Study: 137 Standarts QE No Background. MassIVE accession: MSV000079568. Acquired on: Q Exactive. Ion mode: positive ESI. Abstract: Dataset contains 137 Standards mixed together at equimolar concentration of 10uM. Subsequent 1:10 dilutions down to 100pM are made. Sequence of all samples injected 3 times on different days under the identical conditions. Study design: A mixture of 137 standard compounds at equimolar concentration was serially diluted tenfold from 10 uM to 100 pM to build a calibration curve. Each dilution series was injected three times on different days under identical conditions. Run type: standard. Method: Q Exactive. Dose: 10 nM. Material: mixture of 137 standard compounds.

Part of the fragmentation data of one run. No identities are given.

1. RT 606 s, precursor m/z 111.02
{"ions": [[88.0049, 100], [97.0101, 29], [94.0657, 12], [96.0562, 5], [96.0688, 5], [78.9996, 4], [84.0815, 4], [93.0705, 3], [83.0610, 3]]}

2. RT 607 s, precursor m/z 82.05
{"ions": [[82.0533, 100], [82.0658, 75], [82.0487, 52], [81.0454, 43]]}

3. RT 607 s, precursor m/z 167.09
{"ions": [[125.0825, 100], [167.0928, 19], [150.1026, 11], [109.0765, 5], [149.0236, 4], [126.1029, 3], [124.0877, 2]]}

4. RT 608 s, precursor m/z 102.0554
{"ions": [[84.0818, 100], [84.0529, 93], [85.0848, 73], [88.8609, 50]]}

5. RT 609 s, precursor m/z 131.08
{"ions": [[85.0766, 100], [88.0049, 75], [97.0101, 29], [98.0480, 26], [115.9642, 13], [107.9511, 6], [89.9403, 6], [98.0850, 4]]}

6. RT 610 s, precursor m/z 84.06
{"ions": [[84.0564, 100], [84.0451, 94], [84.0644, 51], [84.0814, 14]]}

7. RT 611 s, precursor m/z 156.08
{"ions": [[110.0717, 100], [98.0481, 26], [139.0742, 24], [114.0664, 8]]}

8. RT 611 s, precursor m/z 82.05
{"ions": [[82.0532, 100], [82.0657, 93], [82.0486, 51], [81.0454, 39]]}

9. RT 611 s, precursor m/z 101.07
{"ions": [[101.0714, 100], [84.0814, 25], [83.0498, 23], [84.0687, 19], [89.0025, 5], [90.0012, 3], [92.9210, 3]]}

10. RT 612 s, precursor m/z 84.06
{"ions": [[84.0564, 100], [84.0451, 92], [84.0644, 50], [84.0814, 15]]}

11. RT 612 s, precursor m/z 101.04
{"ions": [[84.0814, 100], [83.0497, 95], [84.0689, 74], [89.0026, 34], [99.0154, 9]]}

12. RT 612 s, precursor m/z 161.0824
{"ions": [[161.0826, 100], [120.0560, 88], [93.0453, 37], [79.0298, 27], [121.0641, 22], [134.0714, 20], [95.0610, 7], [119.0609, 6], [107.0607, 6], [133.0656, 5], [96.0450, 3], [117.0702, 3], [108.0560, 2], [105.0453, 2], [138.0668, 2], [92.0503, 2], [88.0225, 2]]}

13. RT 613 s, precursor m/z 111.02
{"ions": [[88.0048, 100], [97.0101, 33], [94.0657, 9], [78.9996, 5], [96.0688, 5], [96.0564, 4], [84.0814, 4], [83.0610, 4], [93.0703, 3]]}

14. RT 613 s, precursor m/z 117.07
{"ions": [[75.0560, 100], [85.0403, 61], [76.0399, 20], [117.0664, 9], [100.0399, 4]]}

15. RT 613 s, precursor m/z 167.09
{"ions": [[125.0824, 100], [167.0927, 20], [150.1027, 9], [109.0765, 5], [149.0237, 2], [126.1032, 2]]}

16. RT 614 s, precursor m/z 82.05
{"ions": [[82.0532, 100], [82.0657, 66], [82.0486, 49], [81.0453, 45]]}

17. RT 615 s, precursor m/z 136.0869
{"ions": [[136.0871, 100], [95.0610, 39], [109.0765, 27], [96.0687, 24], [119.0607, 6], [83.0610, 2], [82.0656, 2], [108.0892, 1]]}

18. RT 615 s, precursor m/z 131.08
{"ions": [[88.0048, 100], [85.0767, 82], [97.0101, 32], [115.9642, 24], [98.0478, 23], [89.9404, 15], [107.9510, 5], [98.0846, 5], [131.0827, 4], [78.9996, 4], [116.9716, 4], [85.0405, 4], [121.9665, 3], [113.1089, 2]]}

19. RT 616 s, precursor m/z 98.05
{"ions": [[98.0480, 100], [81.0454, 67], [81.0535, 14], [87.0047, 13], [83.0564, 5], [77.9995, 4]]}

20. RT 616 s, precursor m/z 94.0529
{"ions": [[94.0658, 100], [94.0531, 22], [93.0451, 11], [94.0422, 6]]}

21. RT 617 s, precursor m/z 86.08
{"ions": [[86.0799, 100], [77.0738, 2]]}

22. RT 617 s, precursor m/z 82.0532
{"ions": [[82.0532, 100], [77.0829, 5]]}

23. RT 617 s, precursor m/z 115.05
{"ions": [[82.0532, 100], [97.0654, 69], [115.0506, 43], [97.0761, 17], [98.0970, 13], [98.0605, 8], [87.0560, 5], [97.0403, 4], [79.0549, 4], [98.0478, 3], [98.0799, 3]]}

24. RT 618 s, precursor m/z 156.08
{"ions": [[110.0717, 100], [98.0480, 34], [139.0742, 32], [114.0669, 10], [156.0760, 4], [97.0768, 3], [98.0971, 2], [85.0403, 2]]}

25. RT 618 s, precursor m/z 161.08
{"ions": [[161.0823, 100], [120.0559, 87], [93.0453, 34], [121.0638, 26], [79.0298, 26], [134.0713, 23], [96.0449, 11], [119.0606, 9], [95.0611, 6], [117.0700, 4], [133.0647, 4], [92.0502, 3], [107.0610, 3], [105.0703, 3], [88.0220, 3], [114.9566, 2], [108.0560, 2], [111.0559, 2], [140.9375, 2]]}

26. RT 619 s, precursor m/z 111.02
{"ions": [[88.0048, 100], [97.0100, 28], [94.0656, 13], [96.0560, 5], [96.0687, 5], [78.9996, 5], [83.0608, 3], [93.0700, 3], [84.0813, 3]]}

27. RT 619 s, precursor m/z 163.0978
{"ions": [[163.0980, 100], [122.0718, 38], [81.0454, 24], [123.0795, 24], [136.0872, 18], [95.0610, 14], [82.0531, 11], [146.0713, 6], [140.0824, 6], [145.0652, 4], [121.0762, 4], [105.0342, 4], [97.0767, 3], [109.0766, 3], [110.0720, 3], [135.0809, 3], [107.0611, 2], [89.0604, 2], [105.0453, 2], [105.0701, 2], [121.0646, 2], [117.0707, 2], [96.0692, 1]]}

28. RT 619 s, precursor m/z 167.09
{"ions": [[125.0825, 100], [167.0927, 21], [150.1026, 13], [109.0764, 7], [149.0237, 4], [126.1026, 3], [124.0873, 3], [98.0718, 2]]}

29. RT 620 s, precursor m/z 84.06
{"ions": [[84.0563, 100], [84.0451, 100], [84.0644, 49], [84.0814, 13], [83.0610, 1]]}

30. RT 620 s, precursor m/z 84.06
{"ions": [[84.0563, 100], [84.0451, 91], [84.0644, 44], [84.0813, 14], [83.0610, 1]]}

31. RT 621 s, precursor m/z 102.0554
{"ions": [[84.0811, 100], [84.0532, 75]]}

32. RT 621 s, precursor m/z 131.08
{"ions": [[88.0048, 100], [85.0767, 60], [97.0101, 27], [115.9641, 17], [98.0479, 14], [87.0048, 4], [78.9997, 4], [89.9405, 3], [107.9511, 3]]}

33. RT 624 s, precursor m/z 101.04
{"ions": [[83.0498, 100], [84.0814, 90], [84.0689, 58], [89.0026, 15], [98.0079, 13], [86.0846, 8]]}

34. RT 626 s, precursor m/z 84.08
{"ions": [[84.0562, 100], [84.0451, 88], [84.0641, 41], [84.0813, 11], [83.0608, 1]]}

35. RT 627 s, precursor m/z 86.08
{"ions": [[86.0799, 100], [81.9329, 2]]}

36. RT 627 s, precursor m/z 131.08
{"ions": [[88.0049, 100], [85.0766, 41], [97.0100, 34], [115.9644, 20], [98.0481, 11], [78.9997, 7], [116.9720, 4], [89.9406, 3], [87.0046, 3], [131.0818, 3]]}

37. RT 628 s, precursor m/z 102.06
{"ions": [[90.0016, 100], [84.0816, 70], [84.0449, 70]]}

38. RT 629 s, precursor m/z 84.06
{"ions": [[84.0563, 100], [84.0451, 99], [84.0644, 47], [84.0814, 15]]}

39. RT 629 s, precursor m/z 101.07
{"ions": [[101.0715, 100], [83.0498, 27], [84.0814, 22], [84.0688, 17], [89.0027, 2], [86.0436, 2]]}

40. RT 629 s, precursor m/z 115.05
{"ions": [[82.0532, 100], [97.0653, 75], [115.0507, 49], [97.0765, 14], [98.0606, 11], [97.0401, 5], [98.0797, 5], [98.0969, 5], [85.0404, 5], [98.0476, 4], [79.0549, 3], [87.0929, 3]]}

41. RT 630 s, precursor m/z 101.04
{"ions": [[84.0814, 100], [83.0498, 96], [84.0688, 66], [89.0026, 32], [98.0077, 18], [90.0014, 14], [86.0842, 12], [85.0528, 6], [86.0435, 6], [84.0449, 5], [99.0066, 4], [83.0245, 3], [94.9156, 3]]}

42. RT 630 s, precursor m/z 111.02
{"ions": [[88.0048, 100], [97.0100, 29], [94.0657, 12], [78.9996, 7], [96.0687, 4], [83.0610, 4], [93.0705, 3], [96.0562, 3]]}

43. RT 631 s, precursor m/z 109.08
{"ions": [[109.0765, 100], [82.0657, 13], [81.0343, 10], [81.0707, 10], [92.0500, 3]]}

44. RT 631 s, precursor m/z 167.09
{"ions": [[125.0825, 100], [167.0926, 18], [150.1026, 10], [109.0763, 5], [126.1026, 3], [149.0234, 3], [124.0870, 2]]}

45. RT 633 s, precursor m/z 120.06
{"ions": [[105.0703, 100], [79.0297, 85], [93.0453, 79], [92.0583, 8], [78.9313, 5], [91.0546, 4], [85.9741, 4], [80.0278, 4]]}

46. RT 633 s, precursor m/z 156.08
{"ions": [[110.0717, 100], [139.0741, 36], [98.0480, 36], [114.0666, 10], [156.0776, 6], [97.0764, 2]]}

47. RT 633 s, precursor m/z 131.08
{"ions": [[88.0048, 100], [85.0766, 54], [97.0100, 38], [115.9644, 16], [98.0478, 15], [89.9405, 5], [116.9720, 5], [107.9510, 4], [115.9013, 2], [78.9995, 2]]}

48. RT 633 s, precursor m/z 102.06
{"ions": [[84.0530, 100]]}

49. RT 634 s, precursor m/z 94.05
{"ions": [[94.0656, 100], [94.0530, 18], [93.0453, 16], [94.0419, 6]]}

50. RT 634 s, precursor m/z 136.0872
{"ions": [[136.0870, 100], [95.0609, 42], [109.0764, 27], [96.0687, 23], [119.0606, 8], [108.0896, 3], [83.0609, 3], [94.0657, 2], [93.0454, 1], [82.0657, 1], [81.0453, 1], [108.0558, 1], [121.0636, 1], [100.9232, 1]]}

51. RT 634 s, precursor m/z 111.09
{"ions": [[111.0921, 100], [88.0048, 31], [97.0100, 13], [94.0657, 4], [96.0560, 2], [96.0688, 2], [84.0814, 1]]}
